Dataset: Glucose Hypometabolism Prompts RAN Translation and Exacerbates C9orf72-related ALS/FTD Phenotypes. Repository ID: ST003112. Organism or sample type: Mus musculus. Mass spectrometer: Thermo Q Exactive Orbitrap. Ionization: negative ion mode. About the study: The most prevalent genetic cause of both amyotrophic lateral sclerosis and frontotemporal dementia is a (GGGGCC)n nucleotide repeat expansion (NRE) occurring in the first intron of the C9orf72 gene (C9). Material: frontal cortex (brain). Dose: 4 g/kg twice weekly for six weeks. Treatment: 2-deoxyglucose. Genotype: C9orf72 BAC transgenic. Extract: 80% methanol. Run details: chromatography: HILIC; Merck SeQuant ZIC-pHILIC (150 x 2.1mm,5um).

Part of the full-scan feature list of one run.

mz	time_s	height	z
662.101	634	2.2e6	1
225.099	635	5.0e6	1
304.071	635	5.8e5	1
361.007	635	5.8e5	1
172.958	635	4.1e5	-
540.053	635	4.1e5	1
383.046	635	3.8e5	1
179.056	636	1.1e7	1
371.083	636	1.6e6	1
353.072	636	6.3e5	1
142.998	636	6.3e5	-
406.075	636	6.2e5	1
283.030	636	5.6e5	-
367.105	636	5.1e5	1
359.119	636	4.1e5	-
195.051	637	1.2e6	1
116.072	637	4.9e5	-
440.155	637	4.2e5	1
394.111	637	4.0e5	1
214.048	639	1.5e7	1
104.035	639	4.7e6	-
130.087	639	7.6e5	-
101.024	639	7.3e5	-
98.967	641	1.4e6	-
215.033	642	6.1e5	-
185.012	644	8.4e5	1
208.986	645	7.0e6	1
208.934	645	3.4e6	-
165.040	645	1.7e6	1
210.931	645	1.4e6	-
154.062	645	8.1e5	1
454.170	645	4.0e5	1
104.035	646	1.6e7	1
239.115	646	7.9e6	1
174.088	646	1.0e6	1
377.085	646	5.4e5	1
364.129	646	4.8e5	1
170.833	646	4.0e5	-
226.996	647	6.1e7	1
89.024	647	1.0e7	-
96.970	647	9.5e6	1
173.009	647	4.8e6	1
226.012	647	4.0e6	1
99.009	647	1.9e6	1
348.087	647	1.1e6	1
130.957	647	8.9e5	-
132.868	647	8.5e5	-
112.988	647	7.3e5	1
87.009	647	7.1e5	-
85.029	647	5.6e5	-
192.033	647	4.5e5	-
191.020	648	6.8e6	1
129.019	648	4.6e6	1
147.030	648	4.0e6	1
142.998	648	2.4e6	1
117.019	648	1.7e6	1
111.009	648	1.5e6	1
189.004	648	1.1e6	-
145.014	648	8.8e5	1
161.009	648	5.7e5	-
134.865	648	4.6e5	-
318.076	648	4.5e5	-
96.970	651	8.9e6	-
424.033	652	9.1e5	1
88.004	652	7.6e5	-
89.024	653	9.5e6	-
538.082	653	1.1e6	1
112.985	653	7.3e5	-
383.046	653	3.9e5	1
382.032	653	3.8e5	1
346.055	654	5.0e7	1
89.024	654	9.9e6	-
693.118	654	3.6e6	1
218.035	654	2.7e6	1
536.067	654	5.8e5	1
168.043	655	3.4e6	1
529.121	655	8.3e5	1
242.080	658	5.2e6	1
270.946	659	3.4e6	1
130.087	659	6.9e5	-
252.935	659	4.0e5	-
254.933	659	3.8e5	1
89.024	660	9.0e6	-
653.139	663	1.8e6	1
386.002	663	5.3e5	1
142.998	664	5.9e5	-
306.076	665	7.2e7	1
123.902	665	4.6e5	-
613.160	666	1.9e6	1
130.087	666	7.6e5	-
328.058	666	6.8e5	-
112.052	667	1.0e6	-
306.095	667	4.4e5	-
155.002	668	2.3e6	-
87.009	670	5.8e5	-
254.951	670	5.7e5	1
365.036	671	8.7e5	-
482.108	671	5.0e5	1
155.002	672	2.2e6	-
141.017	672	1.5e6	-
89.024	673	8.2e6	-
115.003	673	3.5e6	-
175.015	673	1.3e6	-
375.037	673	9.0e5	1
338.073	673	8.0e5	1
146.039	674	1.7e6	-
145.998	674	8.3e5	-
87.009	674	7.6e5	-
174.962	674	7.3e5	-
146.091	676	9.7e5	-
175.084	676	8.9e5	-
190.035	676	6.7e5	-
437.019	676	6.5e5	-
102.056	677	5.5e6	1
129.019	677	1.9e6	-
315.081	677	1.0e6	1
99.009	677	6.2e5	-
112.988	677	4.4e5	-
175.024	678	3.2e8	1
146.046	678	3.1e8	1
102.056	678	5.5e6	1
174.017	678	5.1e6	-
115.003	678	3.8e6	1
322.078	678	1.8e6	1
147.043	678	1.2e6	-
350.049	678	6.9e5	-
375.002	678	6.3e5	1
228.049	678	4.9e5	-
128.035	679	1.9e7	1
373.038	679	5.4e5	-
168.028	679	5.3e5	-
393.013	679	4.8e5	1
351.056	680	2.4e7	1
359.042	680	2.1e7	1
358.046	680	5.2e6	-
253.002	680	1.2e6	-
87.009	680	8.7e5	-
344.059	680	6.1e5	1
132.030	680	5.0e5	-
112.985	681	5.9e5	-
146.000	684	5.5e5	-
202.072	684	4.1e5	-
160.061	685	2.1e6	1
133.034	685	7.3e5	-
547.120	686	4.4e5	-
174.961	686	4.2e5	-
367.051	687	2.7e6	-
385.062	687	1.3e6	1
308.062	689	3.4e6	1
132.023	689	5.6e5	-
129.019	690	2.0e6	-
101.024	690	1.2e6	1
363.074	690	1.2e6	1
88.040	691	1.5e6	-
132.025	691	1.2e6	-
257.078	692	2.1e6	1
114.019	692	9.5e5	-
287.049	692	8.7e5	1
241.012	692	6.0e5	-
328.973	692	5.5e5	-
324.057	692	4.0e5	-
132.030	693	1.7e8	1
133.027	693	6.1e5	-
287.017	694	2.8e6	1
78.959	694	2.3e6	-
215.033	694	1.2e6	1
382.550	694	9.5e5	2
239.077	696	6.1e7	1
179.056	696	3.1e7	1
218.067	696	3.7e6	1
129.019	696	2.5e6	-
244.022	696	2.0e6	1
274.104	696	1.5e6	1
285.001	696	1.4e6	1
303.012	696	7.8e5	1
364.994	696	7.5e5	1
87.009	696	7.2e5	-
110.985	697	1.9e7	1
89.024	697	7.6e6	-
222.978	697	4.4e6	1
291.048	697	3.2e6	1
188.962	697	3.1e6	-
282.944	697	2.8e6	-
78.959	697	2.3e6	-
135.030	697	1.8e6	1
190.951	697	7.6e5	-
225.061	697	5.7e5	-
367.105	697	4.8e5	-
418.069	697	3.8e5	1
141.017	698	1.6e6	-
266.940	698	9.2e5	-
89.024	699	7.6e6	-
209.030	699	1.3e6	-
165.019	699	1.2e6	1
273.038	700	2.4e7	1
89.024	700	6.5e6	-
449.070	700	1.3e6	1
231.062	702	2.4e6	1
89.024	703	7.0e6	-
300.049	703	7.6e5	-
364.088	703	5.4e5	1
188.056	704	2.4e7	1
281.031	706	2.1e6	1
261.072	706	1.6e6	1
140.012	708	3.0e7	-
155.002	708	2.0e6	-
145.050	708	4.4e5	-
222.015	708	3.8e5	-
89.024	709	6.7e6	-
161.045	710	7.2e6	1
382.100	710	6.2e5	1
204.051	710	6.1e5	1
119.035	711	5.6e6	-
360.070	711	4.4e5	1
130.087	713	8.2e5	1
363.033	713	7.6e5	1
312.025	713	4.1e5	1
248.983	713	3.8e5	-
171.006	714	1.1e7	1
89.024	714	6.7e6	-
343.020	714	1.2e6	1
401.025	714	8.7e5	1
229.011	715	9.3e6	1
415.041	717	6.1e5	1
243.027	719	5.8e6	1
346.054	719	3.9e6	1
404.060	720	1.4e6	1
174.357	720	4.0e5	-
558.063	721	2.6e6	1
418.075	721	2.4e6	1
173.727	721	4.9e5	-
174.041	722	8.7e8	1
130.051	722	1.7e7	1
114.019	722	7.2e6	-
175.038	722	2.8e6	-
256.044	722	4.8e5	1
116.072	722	4.5e5	-
349.088	723	4.8e6	1
174.048	725	7.9e6	-
156.030	725	4.8e6	1
174.050	725	3.2e6	-
173.980	725	2.9e6	1
115.003	725	2.1e6	1
112.040	725	1.8e6	1
174.053	725	1.6e6	-
88.040	725	1.6e6	-
371.070	725	1.4e6	1
323.028	728	1.7e6	1
124.040	728	4.8e5	-
498.076	728	4.3e5	1
174.103	729	2.4e6	1
101.024	729	9.5e5	-
173.977	729	6.6e5	-
119.035	730	5.1e6	-
131.035	730	5.6e5	-
174.100	732	1.0e6	-
426.022	733	4.8e6	1
141.017	734	1.5e6	1
333.059	734	1.2e6	1
129.019	734	8.7e5	-
112.985	734	5.9e5	-
119.035	735	5.4e6	-
445.053	737	2.3e6	1
155.002	737	1.9e6	1
344.038	737	4.3e5	1
132.030	738	8.9e5	-
302.533	739	4.0e5	2
606.074	740	5.2e6	1
96.969	740	3.5e6	-
347.039	741	3.3e6	1
89.024	743	7.0e6	-
78.959	743	1.4e6	-
130.087	743	6.7e5	-
112.985	743	5.4e5	-
124.040	743	4.7e5	-
402.994	743	4.7e5	-
272.017	744	1.7e6	1
445.016	744	8.2e5	1
88.004	744	6.8e5	-
288.996	744	3.9e5	-
224.023	745	3.9e5	-
174.947	746	1.3e6	-
414.846	746	1.2e6	1
194.946	748	7.2e7	1
96.969	748	6.8e7	1
176.936	748	2.3e7	1
292.923	748	2.0e7	1
390.900	748	2.2e6	-
216.928	748	6.8e5	-
132.946	748	5.6e5	-
488.877	748	5.4e5	-
156.991	748	5.3e5	-
314.905	748	4.9e5	-
412.882	748	4.8e5	-
229.011	749	3.5e6	1
326.988	749	2.5e6	1
132.030	749	3.9e5	1
512.822	750	1.4e6	1
73.029	750	7.1e5	1
128.035	751	3.9e6	-
178.972	751	7.2e5	-
322.044	751	5.0e5	1
99.009	751	4.1e5	1
610.799	751	3.9e5	-
117.019	753	3.2e7	1
89.024	754	5.5e6	-
73.029	754	7.5e5	-
147.030	755	2.0e7	1
129.019	755	2.3e6	1
101.024	755	8.4e5	-
245.006	755	7.1e5	1
259.022	756	8.6e5	1
303.053	756	5.1e5	1
560.140	761	5.7e5	1
196.895	763	5.0e5	-
207.014	764	1.1e6	-
89.024	768	5.8e6	-
88.004	769	6.4e5	-
96.969	770	1.2e7	-
334.879	770	5.4e5	1
289.033	772	8.3e5	1
549.052	772	4.2e5	1
135.030	773	2.6e6	-
103.004	773	8.5e5	-
254.913	777	1.2e6	-
89.024	778	5.4e6	-
103.004	778	1.2e6	1
314.880	778	4.6e5	-
88.004	781	6.0e5	-
145.014	782	2.2e6	1
101.024	782	1.1e6	1
130.087	782	6.9e5	-
241.012	785	1.2e6	1
338.988	785	6.3e5	1
129.019	790	4.1e5	-
132.973	792	6.3e5	-
71.014	792	4.3e5	-
89.024	793	5.6e6	-
230.991	793	4.2e5	1
133.014	795	1.8e8	1
134.017	795	8.3e6	1
274.025	795	2.0e6	-
130.087	795	7.0e5	-
275.021	796	9.3e6	1
362.050	796	6.9e6	1
308.992	796	2.5e6	1
386.969	796	1.2e6	1
155.002	797	1.8e6	-
133.018	797	9.4e5	1
132.974	797	6.6e5	1
133.009	798	9.0e5	-
133.055	798	6.4e5	1
88.004	798	6.2e5	-
89.024	800	5.1e6	-
132.972	800	4.3e5	1
89.024	802	4.4e6	-
316.954	802	5.2e5	-
565.047	803	3.2e6	1
155.002	806	1.7e6	-
115.004	807	1.7e7	1
101.024	807	7.3e5	-
112.986	807	4.5e5	-
314.965	808	1.2e6	1
236.988	808	8.7e5	-
71.014	808	7.8e5	1
89.024	815	4.5e6	-
229.035	815	5.2e5	1
275.088	816	3.3e6	1
89.024	819	4.9e6	-
259.022	824	3.8e6	1
337.000	824	4.1e5	1
135.030	828	4.3e6	1
207.014	828	1.7e6	1
89.024	829	5.0e6	-
611.144	832	6.6e5	1
152.986	833	3.9e5	1
247.057	834	4.5e5	1
174.947	842	5.3e5	-
252.924	843	4.7e5	-
89.024	847	4.7e6	-
236.023	847	2.2e6	1
119.035	856	6.1e6	-
89.024	856	5.5e6	-
303.083	858	1.6e7	1
285.073	858	3.0e6	1
401.060	858	2.8e6	1
607.174	858	2.5e6	1
116.072	859	4.9e5	-
353.004	863	1.8e6	1
261.073	865	7.5e5	1
205.035	865	7.0e5	-
289.068	869	1.2e6	1
247.057	869	8.3e5	1
96.960	873	1.7e6	-
88.988	873	5.6e5	1
166.975	874	6.0e5	1
401.050	876	1.2e6	1
89.024	877	4.8e6	-
442.017	878	1.4e6	-
604.070	878	3.9e5	1
